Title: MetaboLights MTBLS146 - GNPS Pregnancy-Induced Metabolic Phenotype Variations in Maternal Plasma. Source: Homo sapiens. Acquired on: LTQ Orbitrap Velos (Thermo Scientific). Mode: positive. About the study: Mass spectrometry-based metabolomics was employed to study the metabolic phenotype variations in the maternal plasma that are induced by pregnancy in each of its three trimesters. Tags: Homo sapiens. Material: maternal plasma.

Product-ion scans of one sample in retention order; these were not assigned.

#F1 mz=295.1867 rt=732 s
msms = [(183.0697, 0.33), (185.2059, 0.03), (219.0624, 0.04), (232.9066, 1.00), (233.9965, 0.08), (251.1427, 0.06), (252.2577, 0.04), (262.2902, 0.03), (263.2792, 0.19), (264.2530, 0.04), (265.2461, 0.08), (277.3174, 0.26), (279.3247, 0.03), (280.3455, 0.03)]

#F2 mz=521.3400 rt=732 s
msms = [(185.1960, 0.04), (502.5178, 1.00), (503.3643, 0.91), (504.2493, 0.03)]

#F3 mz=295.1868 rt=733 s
msms = [(183.0617, 0.37), (232.9139, 1.00), (234.0362, 0.07), (238.2307, 0.06), (250.2930, 0.05), (251.0578, 0.09), (252.2383, 0.03), (263.2977, 0.17), (264.2809, 0.07), (265.1470, 0.13), (267.1457, 0.06), (277.2463, 0.25), (280.2980, 0.07)]

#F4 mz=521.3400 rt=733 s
msms = [(185.2005, 0.04), (502.5239, 1.00), (503.3474, 0.88), (504.2058, 0.03)]

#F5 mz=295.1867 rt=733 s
msms = [(183.1010, 0.33), (218.9965, 0.05), (232.9397, 1.00), (233.9153, 0.06), (237.2337, 0.03), (238.2436, 0.05), (239.2134, 0.03), (250.2176, 0.04), (251.1128, 0.08), (252.2049, 0.05), (258.9913, 0.04), (264.3208, 0.08), (265.1520, 0.13), (267.2383, 0.07), (277.2345, 0.21), (280.2302, 0.06)]

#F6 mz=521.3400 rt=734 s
msms = [(185.1335, 0.07), (503.5495, 1.00)]

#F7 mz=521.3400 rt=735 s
msms = [(185.1984, 0.03), (502.6062, 1.00), (503.4414, 0.59)]

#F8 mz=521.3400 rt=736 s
msms = [(185.1942, 0.06), (258.2606, 0.03), (503.4834, 1.00), (504.2401, 0.04)]

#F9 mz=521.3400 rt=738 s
msms = [(185.1014, 0.07), (258.2550, 0.04), (461.3192, 0.03), (503.4010, 1.00), (504.0836, 0.06)]

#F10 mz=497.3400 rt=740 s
msms = [(479.5442, 1.00), (480.3042, 0.05)]

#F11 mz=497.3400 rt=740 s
msms = [(185.1952, 0.03), (478.7454, 1.00), (479.6691, 0.53)]

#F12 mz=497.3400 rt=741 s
msms = [(184.0825, 1.00), (185.0590, 0.08), (479.4040, 0.76)]
